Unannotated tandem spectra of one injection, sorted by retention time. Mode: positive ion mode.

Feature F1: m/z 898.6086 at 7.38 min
86.0961   3%, 104.1061   22%, 372.3110   8%, 487.2769   20%, 488.2784   7%
546.3530   100%, 547.2930   2%, 547.3577   26%, 548.3655   5%

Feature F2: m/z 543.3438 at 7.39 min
86.0951   3%, 104.1061   50%, 146.9813   4%, 341.3048   5%, 355.3170   2%
487.2780   100%, 488.2798   6%

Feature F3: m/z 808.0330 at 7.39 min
104.1076   30%, 184.0710   100%, 333.1548   5%, 466.3235   7%, 487.2790   10%
546.3478   82%, 547.3467   14%, 548.3521   7%

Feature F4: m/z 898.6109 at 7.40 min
104.1060   23%, 311.2513   2%, 372.3077   7%, 487.2780   18%, 488.2787   8%
546.3514   100%, 547.3544   32%, 548.3535   7%

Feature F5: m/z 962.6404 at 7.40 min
104.1070   11%, 184.0708   11%, 185.0773   4%, 496.3318   2%, 506.3587   4%
524.2254   2%, 524.3680   100%, 525.3022   3%, 525.3732   27%, 526.3641   7%
546.3440   5%

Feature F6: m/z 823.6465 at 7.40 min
104.1060   21%, 184.0718   43%, 185.0711   3%, 449.2483   2%, 506.3555   6%
507.3637   3%, 524.3673   100%, 525.3045   3%, 525.3677   26%, 526.3750   9%
703.3239   2%

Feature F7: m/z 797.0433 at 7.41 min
104.1044   20%, 184.0764   23%, 323.0890   5%, 350.1075   5%, 352.0928   5%
487.2842   6%, 506.3683   7%, 524.3684   100%, 525.3718   42%, 526.3802   5%
546.2220   8%, 546.3483   98%, 547.3459   33%, 548.3353   6%

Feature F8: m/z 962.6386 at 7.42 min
104.1082   10%, 184.0726   19%, 496.3410   2%, 506.3605   6%, 524.3667   100%
525.3713   32%, 526.3310   2%, 526.3702   4%, 546.3409   3%

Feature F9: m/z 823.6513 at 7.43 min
104.1060   24%, 184.0702   43%, 506.3556   11%, 524.3685   100%, 525.3682   24%
526.3712   5%, 546.3497   3%

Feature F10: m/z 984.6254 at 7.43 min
104.1074   20%, 184.0745   12%, 201.1167   2%, 258.1066   2%, 487.2812   8%
506.3654   5%, 524.2707   4%, 524.3660   100%, 525.3743   7%, 546.2665   5%
546.3513   77%, 547.2891   2%, 547.3535   22%, 548.3480   3%

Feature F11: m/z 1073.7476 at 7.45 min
104.1075   23%, 184.0733   21%, 466.3204   24%, 487.2749   19%, 524.3672   100%
525.3741   28%, 526.3811   6%, 546.3464   35%, 547.3468   13%, 548.3633   7%
550.3002   6%, 550.3862   59%, 551.3835   15%, 1073.7328   33%

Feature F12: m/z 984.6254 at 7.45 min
104.1058   13%, 184.0703   13%, 371.1529   3%, 487.2804   11%, 489.2876   3%
524.3019   3%, 524.3681   62%, 525.3729   4%, 546.2752   6%, 546.3495   100%
547.2542   3%, 547.3564   22%, 550.3811   5%, 551.3960   3%

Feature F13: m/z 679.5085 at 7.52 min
141.0151   4%, 151.1098   4%, 172.1426   3%, 217.1142   3%, 304.0649   5%
314.2740   5%, 349.2308   11%, 351.2480   100%, 352.2532   26%, 353.2562   5%
364.0967   4%, 503.3604   3%, 587.2490   3%, 622.0263   4%

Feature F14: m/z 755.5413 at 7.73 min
184.0721   8%, 377.2650   16%, 378.2686   4%, 401.2642   100%, 402.2675   24%
403.2718   4%

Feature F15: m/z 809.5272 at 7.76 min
169.0254   2%, 184.0731   100%, 185.0733   4%, 191.0053   3%, 401.2645   4%
431.2530   30%, 432.2549   10%, 433.2665   7%, 457.2664   2%

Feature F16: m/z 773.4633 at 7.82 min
184.0720   100%, 331.1741   7%, 363.1658   13%, 364.1572   10%, 377.1454   12%
379.1559   12%, 380.1582   7%, 393.1296   7%, 403.1562   14%, 404.2059   12%
405.1777   9%, 405.2133   10%, 421.1968   8%, 700.4305   7%

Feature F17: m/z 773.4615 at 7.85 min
184.0726   100%, 185.0742   7%, 186.0819   12%, 332.1744   8%, 338.2722   11%
340.2610   7%, 347.1632   7%, 363.1622   9%, 371.1602   10%, 393.1321   9%
395.1349   11%, 403.1552   9%, 421.2149   7%, 437.1945   9%

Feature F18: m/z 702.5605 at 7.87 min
86.0966   4%, 118.0889   3%, 184.0720   100%, 185.0764   4%, 186.0743   3%
261.2565   4%, 348.2846   89%, 349.2307   4%, 349.2882   26%, 350.2908   7%
351.2455   3%, 364.2731   5%, 377.2654   52%, 378.2695   10%

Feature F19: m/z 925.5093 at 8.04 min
104.1050   5%, 151.0757   4%, 293.1155   4%, 311.2591   13%, 313.2607   4%
335.2624   4%, 337.2711   100%, 338.2401   4%, 338.2859   17%, 339.2873   4%
363.2933   7%, 402.0469   4%, 403.2817   14%, 404.2827   8%

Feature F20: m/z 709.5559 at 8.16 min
184.0714   16%, 351.2299   2%, 353.2653   100%, 354.2686   19%, 377.2621   6%
379.2811   88%, 380.2845   19%, 381.2856   3%

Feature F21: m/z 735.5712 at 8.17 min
184.0721   82%, 185.0760   5%, 377.2641   5%, 379.2800   100%, 380.2842   22%
381.2841   3%, 403.2813   5%

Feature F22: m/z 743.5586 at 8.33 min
86.0982   5%, 120.0885   2%, 184.0390   2%, 184.0728   100%, 185.0733   3%
261.1624   3%, 263.1432   5%, 306.2730   3%, 366.2971   2%, 405.2776   3%
461.3825   4%, 605.5458   2%, 743.5621   22%

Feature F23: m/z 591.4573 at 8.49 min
92.0533   8%, 123.1162   5%, 140.1033   6%, 175.1505   10%, 184.0467   6%
184.0733   12%, 293.1559   6%, 293.2078   29%, 294.2113   6%, 321.2408   42%
322.2369   6%, 365.2970   6%, 433.2326   6%, 591.4587   100%

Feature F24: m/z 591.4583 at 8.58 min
81.0715   4%, 119.0886   5%, 149.1266   4%, 180.1549   4%, 184.0758   22%
293.2106   27%, 294.2122   10%, 321.2339   19%, 416.2962   4%, 446.2083   4%
460.1805   4%, 533.2607   18%, 534.2760   4%, 591.4586   100%

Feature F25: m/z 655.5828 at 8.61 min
130.0430   3%, 159.0749   4%, 190.9466   3%, 205.1674   3%, 337.2666   16%
338.2682   4%, 339.2084   4%, 339.2849   100%, 340.2132   3%, 340.2924   29%
341.2958   4%, 367.3039   3%, 471.2809   3%

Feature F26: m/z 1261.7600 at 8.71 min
184.0730   2%, 186.0742   11%, 204.0889   20%, 205.0903   2%, 366.1388   100%
367.1400   14%, 368.1462   2%, 572.5293   2%

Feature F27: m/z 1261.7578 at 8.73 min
126.0558   2%, 144.0717   2%, 186.0727   4%, 204.0494   3%, 204.0865   21%
366.0319   3%, 366.1388   100%, 367.1420   21%, 368.1377   4%

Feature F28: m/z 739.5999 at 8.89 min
137.1269   3%, 155.0284   4%, 184.0725   50%, 185.0410   4%, 186.0838   7%
283.1658   4%, 297.1879   4%, 306.2690   5%, 379.2839   5%, 381.2952   100%
382.3012   25%, 383.2638   4%, 383.3073   7%

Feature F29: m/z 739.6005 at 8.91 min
89.0606   4%, 104.0554   4%, 137.1319   4%, 151.1195   4%, 184.0724   71%
185.0786   15%, 341.3228   4%, 381.2957   100%, 382.2972   22%, 385.2263   5%
520.3150   4%, 541.3391   4%, 736.5022   4%

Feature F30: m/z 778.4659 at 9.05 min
130.0515   8%, 146.9787   13%, 151.0737   8%, 165.0909   27%, 166.0922   8%
172.0650   11%, 179.0501   16%, 184.0723   100%, 233.2245   6%, 245.0571   9%
247.0755   10%, 275.0686   58%, 350.1043   13%, 597.4918   10%

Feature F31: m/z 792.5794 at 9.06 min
184.0730   100%, 185.0737   12%, 186.0775   6%, 267.2685   2%, 605.5490   10%
606.5481   3%, 788.6126   2%, 789.6263   3%

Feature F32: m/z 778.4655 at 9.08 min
133.0856   7%, 146.9845   13%, 162.0244   6%, 165.0945   15%, 179.0408   9%
184.0715   100%, 191.1135   7%, 239.0857   7%, 247.0706   13%, 275.0706   23%
276.0736   7%, 292.2347   6%, 597.4886   9%, 776.5154   6%

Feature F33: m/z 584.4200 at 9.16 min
119.0843   11%, 135.1158   9%, 145.0998   15%, 157.0963   10%, 159.1131   9%
165.0931   10%, 175.1475   9%, 183.1166   9%, 221.1570   16%, 286.1312   13%
299.1377   100%, 300.1412   13%, 352.2351   15%, 504.3513   11%

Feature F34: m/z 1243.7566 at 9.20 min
168.0625   6%, 186.0625   8%, 204.0842   25%, 222.0876   5%, 284.9930   6%
323.9958   4%, 366.1391   100%, 367.1391   17%, 368.1653   4%, 538.5266   5%
780.5334   4%

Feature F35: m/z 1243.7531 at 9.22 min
168.0630   4%, 186.0636   3%, 204.0862   24%, 264.2890   3%, 366.1387   100%
367.1408   25%, 528.2012   3%

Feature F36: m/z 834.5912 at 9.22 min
117.0938   4%, 184.0735   100%, 199.1003   4%, 207.9879   13%, 268.0036   4%
283.9950   12%, 338.0257   4%, 401.3070   4%, 549.4653   4%, 649.5048   6%
685.4072   4%, 832.5503   4%

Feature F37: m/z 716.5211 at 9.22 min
117.0779   6%, 122.0597   6%, 147.0989   10%, 184.0708   100%, 185.0795   7%
186.0754   7%, 204.0849   8%, 243.1517   6%, 381.2675   6%, 471.3133   5%
520.4879   6%, 563.3715   6%, 573.5473   5%, 577.5138   16%

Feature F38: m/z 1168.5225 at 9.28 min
279.2258   5%, 285.9970   4%, 286.1288   13%, 299.1349   64%, 300.1392   9%
401.3424   4%, 517.3513   4%, 584.2650   100%, 585.2657   51%, 586.2557   14%
587.2807   6%, 711.9656   4%, 734.5731   4%

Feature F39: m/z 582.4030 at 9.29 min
165.0897   3%, 209.1291   2%, 221.1533   3%, 227.1191   4%, 269.1048   4%
271.1063   4%, 271.1447   4%, 286.1295   26%, 287.1304   3%, 299.1375   100%
300.1409   13%

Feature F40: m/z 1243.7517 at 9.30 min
186.0763   4%, 204.0838   22%, 205.0904   3%, 206.0985   3%, 285.1458   3%
300.1374   3%, 366.1410   100%, 367.1421   30%, 368.1418   3%, 536.4940   3%

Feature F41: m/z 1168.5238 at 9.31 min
299.0856   7%, 299.1380   40%, 356.0568   4%, 371.2304   4%, 554.5184   5%
584.2614   100%, 585.2076   12%, 585.2694   59%, 586.2689   19%, 684.6679   5%
805.4589   4%, 945.5135   4%

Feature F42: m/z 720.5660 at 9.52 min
92.0546   4%, 95.0856   5%, 99.0846   4%, 109.0976   4%, 117.0913   12%
175.1320   7%, 180.0680   4%, 184.0443   6%, 184.0728   100%, 185.0871   4%
577.5118   11%

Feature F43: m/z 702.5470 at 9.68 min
102.0533   5%, 112.0751   5%, 184.0736   100%, 185.0770   11%, 217.1540   5%
233.1230   4%, 263.2466   5%, 265.2672   5%, 285.0050   9%, 299.0582   12%
339.2953   11%, 356.0784   6%, 524.4977   4%

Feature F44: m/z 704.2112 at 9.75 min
184.0746   80%, 223.0643   26%, 225.0428   15%, 226.0504   16%, 281.0551   13%
285.0110   14%, 299.0609   48%, 300.0622   23%, 355.0723   100%, 356.0675   29%
357.0725   21%, 359.0288   31%, 360.0280   14%, 371.1024   32%

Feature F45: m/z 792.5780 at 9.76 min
115.0728   2%, 137.0636   2%, 166.1713   2%, 177.1128   3%, 183.1198   2%
184.0724   100%, 185.0735   11%, 186.0836   2%, 276.1377   2%, 339.2923   2%
340.2892   2%, 605.5515   13%, 606.5457   6%

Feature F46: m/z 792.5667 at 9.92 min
135.1153   4%, 149.1317   4%, 184.0723   100%, 185.0547   4%, 185.0745   15%
186.0778   9%, 207.9917   4%, 247.2487   4%, 341.3025   4%, 605.5058   4%
605.5553   11%, 606.5177   4%, 606.5577   7%, 790.5053   4%

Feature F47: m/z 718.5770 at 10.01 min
118.0893   7%, 173.1570   7%, 184.0710   100%, 185.0799   7%, 265.2627   14%
273.2212   7%, 282.2767   21%, 300.2816   14%, 536.5072   21%, 537.5099   10%
538.4725   13%, 538.5247   14%, 556.5269   9%, 577.5078   11%

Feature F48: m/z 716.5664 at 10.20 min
149.1338   19%, 175.1353   10%, 184.0730   47%, 252.2683   19%, 264.2680   100%
265.2714   14%, 272.2608   11%, 282.2795   19%, 490.4981   9%, 507.4948   9%
518.4866   17%, 519.4948   14%, 536.4872   12%, 556.5237   8%

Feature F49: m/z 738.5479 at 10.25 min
87.0437   7%, 115.0803   8%, 117.0922   34%, 157.1230   21%, 164.0103   9%
175.1289   16%, 184.0733   42%, 185.0743   6%, 233.1732   28%, 291.2237   6%
554.5183   7%, 620.4214   6%, 679.4726   8%, 738.5446   100%

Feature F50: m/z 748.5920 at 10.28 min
99.0817   6%, 109.0886   9%, 111.1181   7%, 184.0197   9%, 184.0741   100%
191.1398   8%, 219.1725   8%, 239.2381   6%, 265.2481   8%, 341.2939   7%
568.5277   12%, 569.5276   11%, 604.5366   9%, 605.5471   13%

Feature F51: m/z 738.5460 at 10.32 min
87.0385   2%, 115.0720   4%, 117.0923   5%, 157.1247   7%, 158.1231   2%
175.1302   6%, 184.0718   22%, 233.1667   7%, 234.1791   2%, 447.2932   4%
484.3056   4%, 505.3432   3%, 621.4089   3%, 738.5452   100%

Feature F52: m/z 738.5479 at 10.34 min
115.0742   3%, 117.0900   9%, 157.1247   2%, 175.1330   7%, 184.0731   8%
233.1619   3%, 233.1835   5%, 325.3438   2%, 447.2852   3%, 505.3220   4%
563.3706   3%, 621.4470   3%, 622.4231   4%, 738.5452   100%

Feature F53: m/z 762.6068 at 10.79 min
87.0454   7%, 116.0749   6%, 175.1300   11%, 184.0724   100%, 185.0799   13%
215.1599   8%, 233.1731   9%, 234.0316   6%, 282.2745   7%, 299.0637   7%
300.2885   8%, 563.3742   9%, 643.5156   7%, 679.4511   6%

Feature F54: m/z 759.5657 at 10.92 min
115.0679   8%, 117.0923   16%, 175.1313   19%, 184.0717   100%, 185.0737   7%
203.0724   5%, 233.1718   8%, 442.7119   6%, 447.2753   7%, 757.5658   6%

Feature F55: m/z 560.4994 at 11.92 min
559.5148   18%, 560.3847   4%, 560.4507   11%, 560.5010   100%

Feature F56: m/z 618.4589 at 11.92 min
290.9338   5%, 291.2277   5%, 393.9776   5%, 560.4986   100%, 561.5037   27%
563.4869   6%, 615.5907   5%

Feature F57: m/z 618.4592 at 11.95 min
80.9463   9%, 191.0288   5%, 560.5001   100%, 561.4984   31%, 562.5236   5%

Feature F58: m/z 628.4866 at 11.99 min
192.1059   3%, 560.5045   100%, 561.5049   32%, 562.5052   10%

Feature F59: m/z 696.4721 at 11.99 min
80.9509   6%, 199.2075   6%, 263.9462   6%, 299.3103   6%, 344.2258   6%
481.2868   5%, 560.4454   14%, 560.5027   100%, 561.4236   5%, 561.5027   60%
562.5341   5%, 572.9542   5%, 657.3946   7%

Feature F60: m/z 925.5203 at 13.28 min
133.0838   3%, 184.0755   4%, 290.9780   3%, 309.0092   3%, 311.2087   3%
311.2572   11%, 337.2739   100%, 338.2361   3%, 338.2796   28%, 339.2712   4%
363.2845   4%, 364.2887   5%, 473.2607   5%, 922.0066   4%

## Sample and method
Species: Mus musculus
Mass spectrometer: maXis
Preparation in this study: Frozen tissue extracted with methanol-water (7:3), sulfadimethoxine internal standard; reverse phase C18 LC, ESI positive, maXis Impact HD QTOF.
Background: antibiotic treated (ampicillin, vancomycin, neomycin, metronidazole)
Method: C18 reverse phase, ESI positive, maXis Impact HD
Material: colon
Treatment: gavage of Glycocholic acid
Extract: methanol-water (7:3)
Health: healthy
Study: Antibiotic Mice All Tissue
